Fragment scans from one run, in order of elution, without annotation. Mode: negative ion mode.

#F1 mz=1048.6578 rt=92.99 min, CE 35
1032.6108 100
1031.6167 80
1014.6726 10
1013.5699 10
708.5762 13
707.5550 13
706.4704 4
452.3976 5

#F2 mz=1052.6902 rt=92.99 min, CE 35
1035.7021 85
1034.6241 100
1017.6692 7
1016.6531 8
836.5369 4
711.5936 6
710.5308 10

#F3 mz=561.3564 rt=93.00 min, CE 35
543.4217 100
380.4052 6
273.1109 7

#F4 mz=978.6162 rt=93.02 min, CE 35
960.5803 100
942.5542 16
636.4897 19
452.3397 5
339.3821 5

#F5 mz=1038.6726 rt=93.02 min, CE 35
1022.6147 90
1021.6676 100
1004.6633 8
1003.6445 9
837.5634 4
795.4474 5
698.5854 4
697.5599 9

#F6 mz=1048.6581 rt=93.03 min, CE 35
1030.5837 100
1012.6648 14
794.5601 6
776.6272 4
706.5232 17
452.4215 7

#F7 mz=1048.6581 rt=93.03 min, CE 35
1032.5911 100
1031.5726 39
1014.7019 11
1013.6002 4
708.5287 11
707.5930 8
452.3532 5

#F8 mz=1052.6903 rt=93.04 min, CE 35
1035.6929 100
1034.8455 68
1017.6462 5
1016.6370 5
711.5441 5
710.4653 8

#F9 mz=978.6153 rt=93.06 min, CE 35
960.5925 100
942.5815 16
776.5711 5
636.5323 22
339.2606 6

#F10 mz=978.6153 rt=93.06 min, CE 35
961.6179 50
960.5974 100
943.6136 6
942.6174 14
637.6260 9
636.5319 21
452.3937 6
339.3503 6

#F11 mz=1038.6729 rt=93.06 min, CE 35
1022.6481 34
1021.6593 100
1003.7166 9
795.6156 4
697.6395 7

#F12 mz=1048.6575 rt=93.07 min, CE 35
1032.5981 51
1031.6526 100
1014.6625 6
1013.6453 11
708.5540 5
707.5671 12
706.5450 5

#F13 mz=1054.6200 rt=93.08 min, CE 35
1039.6886 5
1036.6882 52
1035.6555 100
1018.5964 7
1017.5878 6
990.6045 87
972.6520 15
711.6051 5

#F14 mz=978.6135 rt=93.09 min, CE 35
960.5731 100
942.6052 16
636.5588 19
452.4080 5
339.2489 5

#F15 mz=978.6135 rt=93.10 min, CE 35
961.6082 51
960.6201 100
943.6163 7
942.6461 14
637.6393 8
636.5598 21
452.4319 6
339.3105 5

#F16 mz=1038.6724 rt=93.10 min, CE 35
1022.6421 100
1021.6238 69
1004.7295 9
1003.5073 6
698.5236 4
697.5698 8

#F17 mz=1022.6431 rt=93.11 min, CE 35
1004.6234 100
1003.8831 11
986.6162 8
795.5316 5
780.4906 7
762.5299 6
694.6127 10
452.3160 13

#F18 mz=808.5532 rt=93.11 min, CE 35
546.3631 16
280.3348 18
279.2470 100

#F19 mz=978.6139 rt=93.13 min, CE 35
961.6092 45
960.6067 100
943.6776 7
942.5905 14
637.5927 7
636.5211 20
452.3736 5
339.2747 6

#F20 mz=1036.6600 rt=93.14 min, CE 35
1018.5618 100
1000.5662 9
812.6165 5
794.6093 12
776.5634 8
694.5009 14
452.3163 10

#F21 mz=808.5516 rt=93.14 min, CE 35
546.3673 15
280.2880 14
279.2350 100

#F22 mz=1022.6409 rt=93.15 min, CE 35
1004.7362 100
1003.7480 10
986.6088 8
795.5100 5
780.5173 8
762.5286 5
694.5471 10
680.5975 4
452.4470 12

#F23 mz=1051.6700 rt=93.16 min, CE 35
1033.6039 92
1032.5963 100
1015.7666 12
1014.7771 11
709.5832 7
708.5956 17
707.5596 8
453.4078 5

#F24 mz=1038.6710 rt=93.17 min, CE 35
1020.8149 100
1020.1775 28
1002.5750 11
836.6173 5
794.4702 6
696.6336 11
452.3756 5

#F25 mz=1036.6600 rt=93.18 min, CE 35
1018.6681 100
1018.0416 28
1000.7532 11
812.5854 18
794.5275 33
776.4370 9
694.6350 17
452.4482 15

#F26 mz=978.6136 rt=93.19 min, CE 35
962.6081 36
961.6353 100
944.6743 5
943.5998 13
637.5644 13
636.5538 8

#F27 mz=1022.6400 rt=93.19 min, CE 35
1004.5579 100
986.6750 10
795.5623 4
780.5139 6
762.5403 5
694.5309 7
452.3434 11

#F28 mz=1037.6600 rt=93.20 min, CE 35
1019.6545 92
1018.6482 100
1000.6709 12
813.6198 14
812.4904 21
795.5759 18
794.5275 26
695.5280 11
694.5381 17
452.3554 17

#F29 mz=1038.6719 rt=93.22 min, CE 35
1020.6429 100
1019.8430 24
1002.7341 8
836.5006 5
794.4695 7
696.5923 10
452.3514 5

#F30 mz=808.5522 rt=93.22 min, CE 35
546.4615 16
279.2319 100

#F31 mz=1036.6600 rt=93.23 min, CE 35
1018.6562 100
1017.8053 24
1000.7175 10
812.5389 23
794.5748 41
776.5048 9
694.4617 14
452.4257 10
339.3540 4

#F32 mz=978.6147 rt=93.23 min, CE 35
962.5659 36
961.6257 100
944.6628 4
943.5574 13
637.5441 14
636.5316 7

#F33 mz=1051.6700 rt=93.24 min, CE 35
1033.6340 89
1032.6953 100
1032.0513 7
1015.6064 9
1014.5769 13
709.6562 6
708.5703 14
707.6196 11
453.4218 4

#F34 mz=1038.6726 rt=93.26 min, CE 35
1020.6565 100
1019.7224 18
1002.5840 9
836.5088 5
813.5647 4
795.5660 6
794.5338 7
696.6385 9
452.3224 6

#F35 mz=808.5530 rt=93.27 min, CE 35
546.4789 17
279.2333 100

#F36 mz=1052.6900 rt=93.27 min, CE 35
1034.6379 100
1033.6414 52
1016.6665 9
1015.5947 5
710.5756 7
709.6561 5

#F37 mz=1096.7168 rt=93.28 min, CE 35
1078.6284 100
1006.6946 4
926.6836 5
908.5959 9
682.5535 25
452.3640 20
339.3400 15

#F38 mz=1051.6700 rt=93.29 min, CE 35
1033.6084 57
1032.6250 100
1015.6571 7
1014.5554 12
709.6233 5
708.5612 10
707.5543 7

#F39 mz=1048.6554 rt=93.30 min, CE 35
1031.6165 83
1030.6299 100
1013.6892 12
1012.5776 12
794.5336 5
707.5694 10
706.5115 20
452.3995 8
339.3324 5

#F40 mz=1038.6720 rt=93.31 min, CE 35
1021.6927 100
1020.7947 65
1003.6744 10
837.5526 4
795.4756 6
794.4840 4
697.6151 7
696.5041 9
452.3448 5

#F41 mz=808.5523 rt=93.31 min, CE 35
546.4114 17
279.2159 100

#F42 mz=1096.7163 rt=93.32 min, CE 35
1078.5916 100
1060.6973 4
926.5853 5
908.4437 10
682.5502 25
494.3665 5
452.3142 19
339.3198 15

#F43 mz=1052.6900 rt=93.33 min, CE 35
1034.6372 100
1033.7651 39
1016.6328 8
710.5917 8

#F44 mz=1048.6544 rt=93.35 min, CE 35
1031.7144 62
1030.6350 100
1013.6625 8
1012.6471 12
707.5693 9
706.5689 18
452.3911 8
339.3913 5

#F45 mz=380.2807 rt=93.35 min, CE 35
336.2870 100
318.3936 7

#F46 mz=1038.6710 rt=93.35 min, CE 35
1021.7214 93
1020.6772 100
1003.6804 7
1002.6841 6
795.5503 5
794.5084 8
697.6375 8
696.5438 11
452.4003 6

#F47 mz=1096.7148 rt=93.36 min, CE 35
1078.5995 100
1060.6832 6
926.6339 6
908.5674 13
682.5229 25
452.3378 19
339.2865 11

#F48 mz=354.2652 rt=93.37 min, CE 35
324.2898 100
310.3239 5
306.3797 7

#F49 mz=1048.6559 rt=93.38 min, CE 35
1030.6307 100
1012.6691 13
794.5736 4
706.5140 16
452.3277 7
339.2949 4

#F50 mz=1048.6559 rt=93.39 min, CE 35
1031.6272 85
1030.6455 100
1013.6663 12
1012.6592 12
794.5505 4
707.5641 10
706.5490 17
452.4153 8
339.2833 5

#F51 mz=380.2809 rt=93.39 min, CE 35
336.2780 100
318.3082 8
292.3179 13

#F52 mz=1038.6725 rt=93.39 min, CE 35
1021.6266 100
1020.6500 56
1003.6958 8
1002.7886 6
795.4889 5
794.4752 5
697.6350 8
696.5548 9
452.3670 4

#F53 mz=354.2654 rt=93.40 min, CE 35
324.3234 100
310.2717 6
306.3686 8
280.2889 8

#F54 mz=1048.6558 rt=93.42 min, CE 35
1030.5977 100
1012.6287 13
706.5408 18
452.3582 6

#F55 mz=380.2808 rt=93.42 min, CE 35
336.3176 100
318.3665 6
292.3312 11

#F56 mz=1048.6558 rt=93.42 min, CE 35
1032.6577 94
1031.5829 100
1014.6313 11
1013.5808 11
795.5387 4
708.5411 7
707.5457 18
706.5848 6
452.3951 4
339.2302 4

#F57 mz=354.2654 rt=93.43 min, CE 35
324.2976 100
306.3621 8
292.3283 7
280.2929 7

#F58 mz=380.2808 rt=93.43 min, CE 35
337.2899 27
336.3313 100
318.3784 6
292.3605 12

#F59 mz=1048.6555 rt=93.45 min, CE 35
1030.6837 100
1012.6653 15
794.5829 4
706.5072 18
452.3752 7

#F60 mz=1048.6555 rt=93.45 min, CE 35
1032.5869 47
1031.6558 100
1014.7153 7
1013.6497 10
708.6580 5
707.5493 11
706.4962 4

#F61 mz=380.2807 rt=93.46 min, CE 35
337.2892 26
336.3309 100
318.4181 6
292.4083 12

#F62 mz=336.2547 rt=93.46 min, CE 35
319.2761 21
318.3124 33
293.2367 5
292.3613 100
259.2194 6
235.1271 4

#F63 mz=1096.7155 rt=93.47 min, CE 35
1079.6367 100
1078.6501 90
909.5599 10
908.5027 14
683.5974 18
682.5367 34
453.3477 12
452.4153 28
340.3387 6
339.3334 17

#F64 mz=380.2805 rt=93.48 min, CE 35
337.3196 51
336.3302 100
318.3900 7
292.3667 13

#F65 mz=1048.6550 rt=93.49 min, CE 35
1032.6057 34
1031.6356 100
1014.6309 5
1013.6316 12
707.6189 13
706.5607 5

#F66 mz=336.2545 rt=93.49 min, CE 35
318.3958 6
293.3168 9
292.2983 100
235.2411 5
181.1893 5

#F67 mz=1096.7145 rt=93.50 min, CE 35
1079.6042 52
1078.6710 100
926.5588 5
909.6121 5
908.5184 10
683.6046 9
682.5222 26
453.4318 5
452.3509 23
339.2789 15

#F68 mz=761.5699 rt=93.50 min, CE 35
746.7205 96
743.2819 44
731.5673 85
730.8832 60
725.5938 56
699.5148 100
605.6261 60
487.7849 62
473.8820 60
380.3090 68

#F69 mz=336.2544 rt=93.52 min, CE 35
319.1351 15
293.0962 14
292.3053 100

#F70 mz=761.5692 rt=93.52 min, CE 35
742.9568 59
717.5911 23
716.6849 21
715.9117 10
705.3807 16
573.5726 16
507.6777 24
505.5706 100
465.1348 12
325.3824 10

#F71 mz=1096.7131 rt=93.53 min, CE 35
1079.7098 71
1078.6794 100
926.5786 6
909.6078 6
908.6080 13
683.6130 12
682.5374 28
453.3667 6
452.3855 27
339.2998 17

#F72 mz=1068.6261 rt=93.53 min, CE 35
1053.5813 5
1050.6904 20
1004.6344 100
986.6118 15

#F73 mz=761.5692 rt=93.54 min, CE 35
744.4759 100
743.7690 60
729.0275 50
718.4838 60
716.5491 76
546.4293 75
523.3621 89
361.1349 83
329.2512 61
325.3303 45

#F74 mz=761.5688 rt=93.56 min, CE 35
743.6069 62
717.5214 54
716.6879 100
687.4641 37
673.5223 33
523.3476 84
505.3503 82
490.7888 29
462.3644 25
294.7419 21

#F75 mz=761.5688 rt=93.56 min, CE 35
744.7702 35
717.6696 100
716.7070 15
528.7426 24
452.4192 17
336.3183 28
326.9688 77
295.2302 26
269.2132 16
255.2357 30

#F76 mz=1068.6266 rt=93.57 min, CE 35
1053.6409 5
1050.5804 21
1004.6506 100
986.6774 15

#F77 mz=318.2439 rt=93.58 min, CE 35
301.2516 38
300.2372 54
290.3520 100
261.2599 72
259.2209 5
247.2466 4
222.2196 6
182.1747 4
180.1479 5

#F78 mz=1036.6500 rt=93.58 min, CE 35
1018.6470 70
1017.5853 54
1000.6047 5
999.5972 7
812.5079 76
794.4767 100
776.4591 4
707.6143 8

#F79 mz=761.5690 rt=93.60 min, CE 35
747.3320 62
732.6148 68
704.5692 53
703.5043 51
662.2251 77
511.4225 63
477.2119 44
381.3085 46
336.1365 100
327.0462 50

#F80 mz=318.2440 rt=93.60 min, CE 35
301.2997 46
300.2635 80
290.3079 100
287.2465 7
272.2709 9
261.2498 93
235.2262 6
222.0858 7
168.1978 9
152.0657 7

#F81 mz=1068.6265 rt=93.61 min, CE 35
1050.5898 23
1004.6351 100
986.6892 16

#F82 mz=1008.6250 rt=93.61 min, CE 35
990.6016 100
989.7781 39
972.6155 18
964.7043 33
946.5717 33
928.5355 13
799.5531 13
782.5132 11
781.5203 28
666.4899 10

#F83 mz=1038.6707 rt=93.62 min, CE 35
1022.6072 40
1021.6899 100
1003.6970 7
795.5463 5
697.5812 7

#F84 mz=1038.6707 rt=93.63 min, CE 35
1020.5741 100
1002.6379 8
836.5879 5
794.4753 6
696.5807 10

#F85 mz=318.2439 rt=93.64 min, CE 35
301.2710 59
300.2718 74
290.2965 100
274.2645 39
261.2458 92
208.1989 13
196.1729 6
193.1332 6
179.1292 7
152.1229 7

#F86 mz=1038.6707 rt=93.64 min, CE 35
1022.6204 71
1021.6859 100
1004.7544 5
1003.5903 9
795.5024 5
697.6314 7

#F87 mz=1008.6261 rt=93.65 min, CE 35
990.6166 100
989.8059 34
972.6982 14
964.6763 31
946.6459 32
928.6202 12
799.5424 12
782.6041 11
781.4961 21
666.4666 12

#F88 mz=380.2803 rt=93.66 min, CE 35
338.3481 83
337.3533 100
320.2978 5
319.3249 8
293.3548 13

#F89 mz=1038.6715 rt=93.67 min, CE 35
1020.6526 100
1019.9800 11
1002.5691 10
836.5659 4
794.4651 6
696.6100 10
452.3562 4

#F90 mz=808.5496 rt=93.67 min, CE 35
546.4116 17
279.2423 100

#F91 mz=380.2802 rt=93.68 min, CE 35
338.3007 34
337.3344 100
319.3905 6

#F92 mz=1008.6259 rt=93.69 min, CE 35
990.5923 100
989.5842 22
972.6390 15
964.5990 26
946.6547 28
928.5216 9
799.5262 12
782.5801 9
781.5552 20
780.5865 10

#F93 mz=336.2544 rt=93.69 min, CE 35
318.3575 44
293.2978 38
292.2823 100

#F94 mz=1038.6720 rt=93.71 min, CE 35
1020.6809 100
1020.0803 21
1002.5448 11
836.5431 5
794.4340 7
696.5843 10
452.4142 5
339.3415 4

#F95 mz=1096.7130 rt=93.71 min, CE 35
1078.6420 100
1077.8307 31
1060.7512 5
926.7167 8
908.6371 10
682.5233 29
512.3911 4
494.2963 5
452.3657 24
339.3116 16

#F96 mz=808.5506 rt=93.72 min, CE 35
546.3826 16
279.2429 100

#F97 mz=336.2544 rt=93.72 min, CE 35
319.3177 12
318.3342 26
293.3657 21
292.2744 100

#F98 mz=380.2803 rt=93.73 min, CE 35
338.2978 100
337.3184 50
320.3252 6

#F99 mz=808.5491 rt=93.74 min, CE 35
546.4396 15
528.4882 4
279.3414 100

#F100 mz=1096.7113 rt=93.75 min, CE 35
1078.6384 100
1077.6362 40
1060.6316 5
926.6753 5
908.7142 9
907.7479 4
683.5639 6
682.5460 25
452.3703 24
339.2794 15

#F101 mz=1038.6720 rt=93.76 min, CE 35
1021.6292 100
1020.6448 66
1003.7445 8
1002.6052 6
795.5060 5
794.4613 5
697.5613 4
696.5391 8
452.4128 5

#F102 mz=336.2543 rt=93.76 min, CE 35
319.3631 100
291.1108 5
275.1554 20
266.2576 16
237.9769 6
199.1490 5
179.9828 18
113.0134 10
107.9905 4

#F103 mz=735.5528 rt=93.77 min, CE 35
726.5898 20
717.5775 100
691.4319 62
659.4555 28
647.2010 32
585.2849 24
479.3283 24
441.2394 29
394.1230 22
354.6843 34

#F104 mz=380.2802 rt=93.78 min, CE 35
336.3040 100
318.3432 8
292.3407 12

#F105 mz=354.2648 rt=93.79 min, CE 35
324.2957 100
306.3579 8

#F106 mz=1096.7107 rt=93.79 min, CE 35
1078.6700 100
1077.6305 68
926.5847 5
908.6138 10
907.5558 7
683.5468 15
682.5383 28
453.3474 7
452.3829 25
339.2455 20

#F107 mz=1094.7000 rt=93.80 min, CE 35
1076.5881 100
1058.6724 6
924.5925 5
906.5410 10
682.6531 21
452.4389 20
339.2640 14

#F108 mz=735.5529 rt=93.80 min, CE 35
717.5167 99
699.7906 45
691.5316 100
675.5333 56
625.7896 64
529.3434 39
397.3688 30
337.3886 30
336.1726 60
242.0349 42

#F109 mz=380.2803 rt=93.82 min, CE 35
336.3198 100
318.3380 7
292.4230 11

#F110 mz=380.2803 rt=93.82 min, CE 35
337.2860 33
336.3414 100
318.3829 6

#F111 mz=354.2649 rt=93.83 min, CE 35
324.3084 100
306.3785 8
280.3311 7

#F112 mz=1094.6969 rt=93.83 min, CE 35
1076.5895 100
1058.6941 5
924.5258 6
906.5110 11
682.5213 24
452.3791 22
339.2670 15

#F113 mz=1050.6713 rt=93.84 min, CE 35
1032.6685 100
1031.7993 31
1014.6184 14
794.5242 4
708.6760 19
452.3415 9
339.3446 5

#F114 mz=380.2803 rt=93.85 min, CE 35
336.3328 100
318.3201 7
292.2646 12

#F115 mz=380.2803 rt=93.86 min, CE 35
337.2681 25
336.3433 100
318.3432 6

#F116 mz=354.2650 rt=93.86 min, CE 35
324.2712 100
292.3030 6

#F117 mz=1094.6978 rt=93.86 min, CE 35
1076.6033 100
924.5361 5
906.5107 10
682.5471 24
452.3434 21
339.2887 14

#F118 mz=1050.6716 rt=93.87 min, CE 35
1032.6091 100
1031.7512 17
1014.7994 12
1014.0966 4
794.4827 5
708.4744 18
452.3615 7

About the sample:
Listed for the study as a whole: food metagenome, blank sample
MS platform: LTQ-FT (Thermo Fisher Scientific)
Sample: food: Natto; organism: food metagenome
Dataset: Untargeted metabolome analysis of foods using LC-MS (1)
